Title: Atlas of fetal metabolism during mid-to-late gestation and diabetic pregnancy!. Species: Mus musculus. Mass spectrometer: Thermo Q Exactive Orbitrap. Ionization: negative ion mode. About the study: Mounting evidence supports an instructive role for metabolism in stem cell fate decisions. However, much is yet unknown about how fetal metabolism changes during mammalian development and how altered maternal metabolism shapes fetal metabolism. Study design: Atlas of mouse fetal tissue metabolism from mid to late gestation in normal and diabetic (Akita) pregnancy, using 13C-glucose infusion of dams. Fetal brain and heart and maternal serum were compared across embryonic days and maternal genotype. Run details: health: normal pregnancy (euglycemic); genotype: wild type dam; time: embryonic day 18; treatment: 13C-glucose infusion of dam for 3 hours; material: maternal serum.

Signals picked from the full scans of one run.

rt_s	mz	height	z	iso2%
727	146.094	1.3e5	-	-
727	459.277	1.2e5	1	-
727	353.177	1.2e5	1	-
727	433.143	1.1e5	1	-
727	411.148	1.1e5	1	-
727	241.085	1.0e5	-	-
727	347.160	1.0e5	-	-
727	371.174	9.6e4	1	12
727	345.058	6.7e4	-	-
727	356.185	6.6e4	-	-
727	481.271	6.6e4	-	-
727	351.181	6.0e4	-	-
727	329.158	5.6e4	-	-
727	340.182	5.4e4	1	16
727	115.919	5.2e4	-	-
727	334.140	5.2e4	-	-
727	397.166	5.1e4	-	-
727	419.148	5.0e4	-	-
727	579.236	4.3e4	-	-
727	154.060	4.0e4	-	-
727	515.246	3.7e4	-	-
727	245.022	3.7e4	-	-
727	385.014	3.7e4	-	-
727	245.053	3.7e4	-	-
727	293.175	3.6e4	-	-
727	475.254	3.5e4	-	-
727	479.276	3.4e4	-	-
727	427.006	3.3e4	-	-
727	423.035	3.3e4	-	-
727	447.006	2.5e4	-	-
727	565.238	2.5e4	-	-
727	449.118	2.4e4	-	-
727	285.092	2.3e4	-	-
727	165.063	2.3e4	-	-
727	327.048	2.1e4	-	-
727	457.018	2.1e4	-	-
727	325.160	2.1e4	-	-
727	545.246	1.9e4	-	-
727	591.124	1.8e4	-	-
727	497.244	1.8e4	-	-
727	356.896	1.7e4	-	-
727	270.007	1.6e4	-	-
727	369.150	1.6e4	-	-
727	156.065	1.5e4	-	-
727	170.081	1.5e4	-	-
727	181.058	1.5e4	-	-
727	316.889	1.4e4	-	-
727	188.091	1.3e4	-	-
727	301.064	1.3e4	-	-
727	171.076	1.3e4	-	-
727	344.062	1.2e4	-	-
727	351.018	1.2e4	-	-
727	139.005	1.1e4	-	-
727	221.181	1.1e4	-	-
727	141.065	1.1e4	-	-
727	267.961	1.1e4	-	-
730	145.115	1.8e5	-	-
730	251.061	9.1e4	-	-
730	223.087	5.1e4	-	-
730	145.110	4.1e4	-	-
730	138.986	3.9e4	-	-
730	182.941	2.8e4	-	-
730	120.011	2.6e4	-	-
730	267.035	2.5e4	-	-
730	381.201	2.4e4	-	-
730	182.982	2.3e4	-	-
730	349.030	2.0e4	-	-
730	475.133	1.8e4	-	-
730	417.153	1.7e4	-	-
730	127.050	1.6e4	-	-
730	377.160	1.5e4	-	-
730	248.970	1.3e4	-	-
730	428.995	1.2e4	-	-
730	367.040	1.2e4	-	-
733	203.087	2.0e5	1	14
733	145.051	8.4e4	-	-
733	167.056	4.6e4	-	-
733	195.904	4.1e4	-	-
733	145.107	2.9e4	-	-
733	269.060	2.9e4	-	-
733	278.919	2.9e4	-	-
733	397.039	1.7e4	-	-
733	172.096	1.2e4	-	-
736	184.966	5.2e4	-	-
736	212.088	3.9e4	-	-
736	182.945	2.5e4	-	-
736	453.122	1.6e4	-	-
736	260.909	1.1e4	-	-
736	338.886	1.1e4	-	-
740	272.991	1.4e4	-	-
740	305.036	1.3e4	-	-
743	363.172	2.3e4	-	-
743	381.170	1.6e4	-	-
743	206.948	1.3e4	-	-
746	341.190	9.6e4	1	-
746	341.178	2.8e4	-	-
746	126.054	1.3e4	-	-
746	319.209	1.2e4	-	-
746	357.155	1.2e4	-	-
750	343.993	7.4e4	-	-
750	315.044	3.0e4	-	-
750	246.960	1.9e4	-	-
750	143.914	1.7e4	-	-
750	173.091	1.6e4	-	-
753	94.991	1.2e5	-	-
753	293.062	1.1e5	1	-
753	384.191	9.3e4	1	-
753	183.028	8.2e4	-	-
753	173.163	7.8e4	-	-
753	173.095	7.6e4	-	-
753	173.097	7.3e4	-	-
753	279.067	6.3e4	-	-
753	211.059	5.5e4	-	-
753	391.166	4.9e4	1	-
753	173.040	3.7e4	-	-
753	295.032	3.4e4	-	-
753	451.041	2.8e4	-	-
753	173.071	2.4e4	-	-
753	173.133	2.4e4	-	-
753	184.968	1.7e4	-	-
753	251.052	1.6e4	-	-
753	485.024	1.6e4	-	-
753	173.116	1.5e4	-	-
753	262.076	1.2e4	-	-
753	309.036	1.1e4	-	-
753	271.074	1.1e4	-	-
756	347.214	5.3e5	1	5
756	369.196	5.2e5	1	4
756	521.325	2.9e5	1	9
756	271.080	1.5e5	1	-
756	213.083	1.5e5	1	14
756	174.100	1.3e5	-	-
756	182.935	1.1e5	-	-
756	391.178	9.3e4	1	-
756	229.061	8.5e4	1	-
756	178.058	8.4e4	1	-
756	369.184	7.9e4	1	-
756	257.086	7.9e4	1	-
756	445.191	7.6e4	1	-
756	253.076	7.5e4	1	14
756	543.310	7.0e4	1	-
756	156.076	6.7e4	-	-
756	695.436	5.4e4	1	-
756	467.173	3.8e4	-	-
756	176.113	3.5e4	-	-
756	251.093	3.3e4	-	-
756	619.302	3.3e4	1	-
756	565.290	3.2e4	-	-
756	385.159	2.8e4	-	-
756	717.419	2.7e4	-	-
756	222.083	2.6e4	-	-
756	385.172	2.6e4	-	-
756	583.325	2.1e4	-	-
756	558.301	2.1e4	-	-
756	475.161	1.8e4	-	-
756	489.156	1.7e4	-	-
756	407.047	1.7e4	-	-
756	273.060	1.7e4	-	-
756	372.068	1.6e4	-	-
756	407.141	1.5e4	-	-
756	329.070	1.5e4	-	-
756	641.284	1.4e4	-	-
756	580.284	1.2e4	-	-
756	407.153	1.2e4	-	-
756	335.025	1.2e4	-	-
756	435.168	1.2e4	-	-
756	196.056	1.1e4	-	-
756	125.059	1.1e4	-	-
760	235.078	1.1e5	1	-
760	182.898	8.3e4	-	-
760	173.044	8.2e4	-	-
760	173.130	5.0e4	-	-
760	373.064	5.0e4	1	-
760	173.109	4.1e4	-	-
760	184.932	3.3e4	-	-
760	362.146	3.0e4	-	-
760	184.894	2.7e4	-	-
760	293.050	2.3e4	-	-
760	104.998	1.7e4	-	-
760	433.173	1.4e4	-	-
760	395.046	1.2e4	-	-
760	302.927	1.2e4	-	-
763	355.054	3.1e4	-	-
763	319.047	2.2e4	-	-
763	455.013	2.0e4	-	-
763	173.117	2.0e4	-	-
763	377.036	1.9e4	-	-
763	173.086	1.7e4	-	-
763	295.041	1.5e4	-	-
763	315.031	1.5e4	-	-
763	287.051	1.1e4	-	-
766	301.049	4.1e4	-	-
769	94.991	1.3e5	-	-
769	173.080	3.0e4	-	-
769	476.994	1.1e4	-	-
773	182.979	3.4e4	-	-
776	198.953	1.3e5	-	-
776	182.937	8.0e4	-	-
776	164.982	2.6e4	-	-
776	242.960	1.5e4	-	-
776	278.927	1.3e4	-	-
776	186.964	1.3e4	-	-
780	160.968	1.6e4	-	-
780	316.910	1.6e4	-	-
780	317.873	1.5e4	-	-
780	259.920	1.5e4	-	-
780	380.904	1.2e4	-	-
780	285.096	1.1e4	-	-
780	267.091	1.1e4	-	-
783	187.119	4.8e5	1	-
783	112.936	2.0e5	-	-
783	276.931	7.6e4	-	-
783	209.101	6.1e4	-	-
783	136.948	4.2e4	-	-
783	336.897	3.8e4	-	-
783	307.078	1.5e4	-	-
783	227.099	1.4e4	-	-
783	249.093	1.3e4	-	-
783	163.986	1.2e4	-	-
786	258.920	8.1e4	-	-
786	298.912	7.5e4	1	-
786	277.930	1.6e4	-	-
790	197.956	3.8e4	-	-
794	220.935	6.5e4	-	-
794	275.934	2.2e4	-	-
794	199.952	1.7e4	-	-
797	94.991	1.7e5	-	-
797	257.924	2.2e4	-	-
797	219.939	2.1e4	-	-
797	398.871	1.1e4	-	-
801	182.896	7.0e4	-	-
801	320.895	3.1e4	-	-
801	297.916	2.0e4	-	-
801	174.917	1.1e4	-	-
804	254.981	9.1e4	-	-
804	118.950	4.6e4	-	-
804	180.951	1.3e4	-	-
804	360.886	1.2e4	-	-
804	288.986	1.1e4	-	-
808	185.028	2.0e4	-	-
808	196.927	1.6e4	-	-
808	216.927	1.3e4	-	-
808	256.944	1.2e4	-	-
811	152.925	1.9e4	-	-
811	260.928	1.6e4	-	-
811	338.893	1.1e4	-	-
814	182.987	6.5e4	-	-
814	94.969	1.8e4	-	-
814	358.879	1.5e4	-	-
814	337.897	1.1e4	-	-
818	176.941	4.3e4	-	-
822	182.955	6.9e4	-	-
829	260.873	1.3e5	-	-
829	118.941	7.0e4	-	-
829	282.854	4.2e4	-	-
829	300.852	2.2e4	-	-
829	138.931	2.0e4	-	-
829	278.870	1.6e4	-	-
829	358.849	1.5e4	-	-
829	240.895	1.4e4	-	-
829	380.831	1.4e4	-	-
829	276.846	1.4e4	-	-
829	378.842	1.2e4	-	-
832	183.028	8.4e4	-	-
832	76.990	1.6e4	-	-
832	280.859	1.4e4	-	-
840	158.924	1.3e5	-	-
840	358.836	4.3e4	-	-
840	178.914	3.2e4	-	-
840	380.818	2.1e4	-	-
840	320.861	1.4e4	-	-
843	318.857	4.9e5	-	-
843	340.838	1.0e5	-	-
843	362.820	3.0e4	-	-
843	270.007	1.6e4	-	-
843	218.897	1.3e4	-	-
847	438.802	1.1e4	-	-
850	182.930	4.3e4	-	-
850	192.918	2.1e4	-	-
854	182.956	7.6e4	-	-
854	398.823	4.2e4	-	-
854	152.970	1.7e4	-	-
854	134.980	1.1e4	-	-
857	182.937	7.4e4	-	-
857	148.960	2.9e4	-	-
857	182.945	2.4e4	-	-
857	286.012	1.3e4	-	-
857	133.984	1.1e4	-	-
860	209.892	1.6e4	-	-
864	132.983	3.7e4	-	-
864	214.932	2.0e4	-	-
867	74.992	9.0e4	-	-
867	182.997	2.4e4	-	-
867	408.888	1.1e4	-	-
871	182.990	8.6e4	-	-
871	105.934	3.7e4	-	-
871	184.986	3.0e4	-	-
871	75.993	1.3e4	-	-
875	343.994	4.1e4	-	-
875	325.183	1.9e4	-	-
875	133.017	1.2e4	-	-
878	182.896	7.1e4	-	-
878	94.969	2.0e4	-	-
878	430.872	1.4e4	-	-
878	350.893	1.3e4	-	-
878	208.933	1.1e4	-	-
882	94.991	3.4e5	-	-
882	170.995	5.8e4	-	-
885	150.936	1.1e4	-	-
889	184.933	2.8e4	-	-
889	172.975	2.3e4	-	-
889	290.016	1.4e4	-	-
892	250.036	5.5e4	-	-
892	173.956	5.2e4	-	-
892	182.981	2.7e4	-	-
892	172.916	1.4e4	-	-
896	182.937	7.9e4	-	-
896	168.049	3.5e4	-	-
896	268.070	3.0e4	-	-
896	251.946	2.2e4	-	-
896	141.965	2.2e4	-	-
896	212.949	1.8e4	-	-
896	156.938	1.7e4	-	-
896	388.890	1.1e4	-	-
899	182.956	8.2e4	-	-
899	134.959	4.9e4	-	-
899	232.923	4.9e4	-	-
899	372.875	2.4e4	-	-
899	272.915	1.6e4	-	-
899	235.952	1.6e4	-	-
903	172.956	5.2e5	-	-
903	406.901	1.1e5	1	-
903	183.027	6.2e4	-	-
903	174.953	3.4e4	-	-
903	392.862	3.2e4	1	-
903	194.939	2.9e4	-	-
903	182.979	2.6e4	-	-
906	314.885	8.6e4	-	-
906	173.969	1.2e4	-	-
906	174.973	1.1e4	-	-
906	232.936	1.1e4	-	-
910	152.982	1.9e4	-	-
910	188.953	1.8e4	-	-
910	144.109	1.2e4	-	-
910	198.948	1.1e4	-	-
913	94.991	4.2e5	-	-
913	250.947	2.2e5	-	-
913	328.924	1.8e5	1	10
913	206.045	6.7e4	-	-
913	255.917	1.5e4	-	-
913	388.852	1.1e4	-	-
917	172.969	1.8e5	-	-
917	154.946	5.7e4	-	-
917	74.023	2.5e4	-	-
917	270.892	1.2e4	-	-
920	158.974	2.9e4	-	-
920	184.931	2.9e4	-	-
920	94.969	2.0e4	-	-
920	234.931	1.7e4	-	-
920	154.971	1.7e4	-	-
920	312.909	1.3e4	-	-
920	292.915	1.2e4	-	-
920	236.920	1.1e4	-	-
924	154.958	4.2e4	-	-
924	252.943	2.1e4	-	-
924	315.884	1.5e4	-	-
924	416.832	1.2e4	-	-
924	116.078	1.1e4	-	-
927	182.896	5.5e4	-	-
931	276.925	1.2e4	-	-
931	242.913	1.2e4	-	-
931	436.825	1.1e4	-	-
934	140.964	1.6e5	-	-
934	414.843	2.7e4	-	-
934	142.962	2.4e4	-	-
934	316.881	1.1e4	-	-
938	156.942	1.3e5	-	-
938	254.918	1.3e5	-	-
938	336.867	3.1e4	-	-
938	238.947	2.2e4	-	-
938	95.003	1.6e4	-	-
941	280.904	2.2e4	-	-
941	320.889	1.3e4	-	-
945	354.877	5.4e4	-	-
945	181.957	1.9e4	-	-
945	192.974	1.4e4	-	-
945	346.875	1.2e4	-	-
945	258.891	1.2e4	-	-
945	118.007	1.1e4	-	-
945	256.915	1.1e4	-	-
948	189.957	2.1e4	-	-
948	224.947	1.8e4	-	-
948	300.902	1.3e4	-	-
948	138.981	1.2e4	-	-
952	194.951	1.0e5	-	-
952	222.914	1.0e5	-	-
952	376.859	4.1e4	-	-
952	290.028	3.1e4	-	-
952	276.900	2.5e4	-	-
952	282.905	1.3e4	-	-
